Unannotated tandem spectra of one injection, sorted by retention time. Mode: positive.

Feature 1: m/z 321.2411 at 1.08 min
123.012 8
147.078 9
162.975 100
163.977 20
164.969 16
180.951 7
180.985 20
181.988 10
205.084 9
224.977 8
226.967 7
240.988 37
241.986 7
242.985 7
244.980 13
259.001 16
260.010 8
261.073 8

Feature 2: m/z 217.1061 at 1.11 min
97.995 34
98.995 11
99.944 13
107.000 21
107.997 18
116.005 29
117.004 25
129.990 11
137.001 100
137.999 21
139.002 16
146.006 60
147.002 30
148.006 11
159.040 12
176.008 28
178.947 15
215.092 17

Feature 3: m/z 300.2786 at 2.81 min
57.070 4
95.088 4
140.143 10
141.151 5
162.974 7
208.105 4
219.103 4
221.058 4
240.988 10
251.101 4
258.101 4
259.160 4
264.231 4
271.059 5
281.124 4
283.080 4
284.996 5
300.278 100

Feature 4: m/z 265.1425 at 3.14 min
95.088 1
101.061 1
120.939 1
137.102 1
144.004 1
147.100 3
148.106 2
153.022 1
157.104 1
197.112 1
201.093 1
208.076 1
219.103 2
221.199 1
226.116 1
231.138 1
263.126 49
265.142 100

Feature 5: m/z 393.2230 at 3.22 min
112.081 9
119.088 8
142.938 27
149.018 16
195.066 9
203.104 100
204.109 8
214.121 63
215.122 20
217.124 12
250.078 12
257.165 9
267.128 10
276.128 8
279.130 8
313.083 16
367.310 9
393.222 45

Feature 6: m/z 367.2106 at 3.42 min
165.052 19
205.087 18
206.127 29
207.100 29
221.116 24
235.131 42
236.132 19
247.129 19
263.161 32
267.128 14
289.174 14
301.135 13
315.190 16
319.150 35
331.188 43
333.202 13
365.191 29
367.211 100

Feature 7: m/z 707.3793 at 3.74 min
183.034 2
192.149 2
247.071 2
260.102 2
291.154 2
293.170 17
294.180 5
297.168 2
342.047 2
357.387 2
365.194 3
437.194 100
438.116 2
438.196 23
439.194 4
545.284 2
561.153 2
633.049 2

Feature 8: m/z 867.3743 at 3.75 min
205.112 2
226.949 2
271.170 2
272.269 3
325.120 2
334.219 2
362.948 2
405.089 3
419.503 2
437.195 8
453.167 100
454.066 3
454.170 26
455.173 13
455.284 2
456.173 4
492.216 2
495.196 2

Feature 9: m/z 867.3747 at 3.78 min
119.086 2
137.099 2
189.110 2
259.131 2
333.216 2
404.252 2
426.039 2
437.189 7
439.148 2
453.168 100
454.171 37
454.238 2
455.170 13
456.169 6
470.511 2
525.160 2
658.330 2
821.809 2

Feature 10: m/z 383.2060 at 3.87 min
71.096 4
93.072 3
133.099 4
239.159 6
255.114 5
260.130 4
263.195 5
265.138 5
266.144 6
301.141 6
337.118 6
344.246 3
345.230 4
347.184 10
348.187 4
355.130 4
381.210 9
383.204 100

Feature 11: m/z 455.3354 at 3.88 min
140.072 10
159.115 9
168.080 10
201.068 9
225.126 9
239.163 100
240.162 18
241.117 17
242.162 9
257.115 9
259.198 10
301.143 9
303.157 11
319.147 10
357.199 9
413.131 10
415.331 9
453.169 15

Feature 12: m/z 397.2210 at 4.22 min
109.100 6
169.091 6
179.063 6
184.132 7
187.153 7
201.124 6
246.043 8
265.156 8
278.109 7
279.156 14
282.186 6
313.092 7
321.244 7
327.182 7
329.176 7
380.311 6
395.197 7
397.220 100

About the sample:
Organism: Cyanobacteria
Acquired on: maXis
Preparation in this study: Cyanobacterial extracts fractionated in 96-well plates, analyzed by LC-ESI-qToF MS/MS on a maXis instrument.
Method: LC-ESI-qToF MS/MS, maXis
Project: Cyanobacteria
Repository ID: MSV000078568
